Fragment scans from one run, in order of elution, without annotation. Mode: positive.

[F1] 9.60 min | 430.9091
-----
87.976 = 0.06
90.977 = 0.32
123.115 = 0.06
125.095 = 0.07
158.964 = 0.24
169.036 = 0.06
175.032 = 0.06
190.978 = 0.08
191.037 = 0.07
198.992 = 0.07
201.155 = 0.06
226.918 = 0.10
226.951 = 1.00
227.963 = 0.06
232.165 = 0.07
244.852 = 0.08
315.187 = 0.06
344.227 = 0.06
365.087 = 0.07
365.130 = 0.06
375.144 = 0.07
383.280 = 0.07
391.205 = 0.06
394.310 = 0.06
428.300 = 0.17
429.196 = 0.20
429.286 = 0.27
429.321 = 0.23
-----

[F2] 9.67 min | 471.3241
-----
107.969 = 0.09
158.959 = 0.07
191.017 = 0.12
196.110 = 0.12
198.025 = 0.09
200.952 = 0.11
205.045 = 0.07
233.017 = 0.19
234.028 = 0.10
239.090 = 0.06
241.120 = 0.06
264.942 = 0.06
292.165 = 0.06
295.891 = 0.07
303.949 = 0.06
337.105 = 0.34
338.182 = 0.10
358.890 = 0.07
380.903 = 0.09
407.149 = 0.10
408.132 = 0.07
415.750 = 0.12
421.343 = 0.08
425.230 = 0.12
433.001 = 0.09
469.275 = 0.08
469.352 = 0.08
471.328 = 1.00
-----

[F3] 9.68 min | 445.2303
-----
90.978 = 0.04
107.965 = 0.08
148.002 = 0.05
170.022 = 0.04
173.084 = 0.05
174.013 = 0.04
179.066 = 0.06
195.971 = 0.18
198.120 = 0.05
216.917 = 0.04
241.083 = 0.04
255.053 = 0.04
263.961 = 0.16
306.902 = 0.07
315.160 = 0.04
315.881 = 0.05
323.108 = 0.04
331.950 = 0.07
357.196 = 0.05
373.232 = 0.04
375.151 = 0.04
389.164 = 0.07
390.177 = 0.05
399.232 = 0.18
399.926 = 0.04
443.235 = 0.04
443.337 = 0.55
445.236 = 1.00
-----

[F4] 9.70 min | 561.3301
-----
90.977 = 0.06
121.092 = 0.06
133.079 = 0.06
155.019 = 0.05
169.082 = 0.06
183.998 = 0.05
189.055 = 0.08
195.975 = 0.10
233.025 = 0.06
253.922 = 0.06
282.285 = 0.08
295.183 = 0.06
295.902 = 0.06
299.301 = 0.08
338.062 = 0.07
354.892 = 0.06
388.236 = 0.06
404.896 = 0.06
422.954 = 0.11
444.315 = 0.07
457.255 = 0.09
495.056 = 0.06
515.319 = 0.15
536.376 = 0.08
543.089 = 0.10
559.376 = 1.00
559.518 = 0.89
561.330 = 0.91
-----

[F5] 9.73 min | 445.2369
-----
123.074 = 0.03
138.060 = 0.04
158.964 = 0.06
186.210 = 0.05
191.102 = 0.04
195.975 = 0.04
207.106 = 0.04
226.946 = 0.09
242.849 = 0.04
253.139 = 0.04
263.950 = 0.10
276.029 = 0.04
298.003 = 0.05
298.134 = 0.03
303.155 = 0.03
307.154 = 0.06
315.102 = 0.04
331.942 = 0.06
389.162 = 0.06
399.233 = 0.06
399.951 = 0.04
401.160 = 0.04
401.268 = 0.04
402.061 = 0.05
402.103 = 0.04
443.223 = 0.04
443.331 = 0.39
445.238 = 1.00
-----

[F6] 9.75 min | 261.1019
-----
90.976 = 1.00
126.025 = 0.79
133.064 = 0.21
149.083 = 0.36
150.017 = 0.30
174.065 = 0.31
177.042 = 0.21
201.142 = 0.22
202.091 = 0.31
205.121 = 0.31
214.903 = 0.21
219.159 = 0.32
258.941 = 0.32
259.115 = 0.42
259.291 = 0.34
-----

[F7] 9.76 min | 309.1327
-----
90.961 = 0.07
92.977 = 0.09
151.114 = 0.06
171.003 = 0.06
172.980 = 0.05
189.007 = 0.08
195.964 = 0.07
206.019 = 0.11
213.980 = 0.14
237.113 = 0.11
241.105 = 0.06
251.128 = 0.05
259.049 = 0.06
263.960 = 0.25
266.972 = 0.06
270.273 = 0.07
307.125 = 0.18
307.152 = 0.20
309.129 = 1.00
-----

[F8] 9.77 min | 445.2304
-----
90.976 = 0.14
99.043 = 0.08
101.058 = 0.16
105.990 = 0.08
117.097 = 0.08
147.016 = 0.08
158.964 = 0.15
161.080 = 0.09
170.036 = 0.09
183.067 = 0.08
190.031 = 0.11
218.922 = 0.08
233.026 = 0.08
238.952 = 0.08
243.098 = 0.08
259.034 = 0.15
306.941 = 0.08
312.019 = 0.10
312.936 = 0.09
341.190 = 0.10
375.148 = 0.08
384.272 = 0.09
387.198 = 0.09
388.103 = 0.08
389.181 = 0.09
399.232 = 0.13
443.228 = 0.08
443.333 = 1.00
-----

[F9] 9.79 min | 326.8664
-----
90.976 = 1.00
102.079 = 0.07
105.001 = 0.05
117.091 = 0.09
143.065 = 0.08
148.008 = 0.20
158.964 = 0.64
177.105 = 0.06
189.024 = 0.12
190.012 = 0.07
190.904 = 0.11
191.011 = 0.05
192.907 = 0.05
195.939 = 0.06
197.084 = 0.06
207.115 = 0.08
212.993 = 0.06
230.140 = 0.06
233.907 = 0.12
255.063 = 0.06
268.191 = 0.07
280.910 = 0.05
283.158 = 0.07
306.003 = 0.05
308.146 = 0.07
325.160 = 0.12
325.217 = 0.05
-----

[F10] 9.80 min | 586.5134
-----
83.085 = 0.16
90.975 = 0.19
143.072 = 0.11
152.967 = 0.14
177.084 = 0.12
179.099 = 0.10
184.891 = 0.15
195.970 = 0.10
212.076 = 0.10
215.997 = 0.13
216.925 = 0.23
218.925 = 0.10
226.964 = 0.10
235.965 = 0.31
267.120 = 0.10
334.047 = 0.17
335.202 = 0.11
337.111 = 0.14
426.913 = 0.13
441.843 = 0.10
494.892 = 0.44
515.209 = 0.12
563.543 = 0.12
583.370 = 0.37
583.862 = 0.12
584.399 = 0.10
584.453 = 0.13
586.510 = 1.00
-----

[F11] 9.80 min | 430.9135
-----
80.947 = 0.10
82.946 = 0.06
87.972 = 0.09
90.976 = 0.36
124.047 = 0.06
158.965 = 0.22
163.115 = 0.07
169.045 = 0.08
170.034 = 0.06
211.066 = 0.06
211.085 = 0.06
215.040 = 0.09
222.978 = 0.07
226.951 = 1.00
227.951 = 0.08
235.967 = 0.09
294.963 = 0.07
295.157 = 0.06
295.900 = 0.08
297.128 = 0.06
298.970 = 0.06
313.903 = 0.09
317.871 = 0.07
320.852 = 0.06
345.241 = 0.06
365.137 = 0.07
428.300 = 0.22
429.286 = 0.57
-----

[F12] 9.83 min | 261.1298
-----
90.978 = 0.20
126.027 = 0.33
158.964 = 0.06
179.099 = 0.06
188.007 = 0.05
202.100 = 0.04
211.120 = 0.06
214.137 = 0.05
215.050 = 0.05
219.096 = 0.04
220.068 = 0.05
232.153 = 0.07
244.120 = 0.04
248.291 = 0.06
261.130 = 1.00
-----

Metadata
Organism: Homo sapiens
MS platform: impact
Clinical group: healthy
Extract: ethanol-water (9:1)
Method: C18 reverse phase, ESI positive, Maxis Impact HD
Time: day 6
Material: feces
Project: Malawi Legume Study
Keywords: Stool, metabolomics
MassIVE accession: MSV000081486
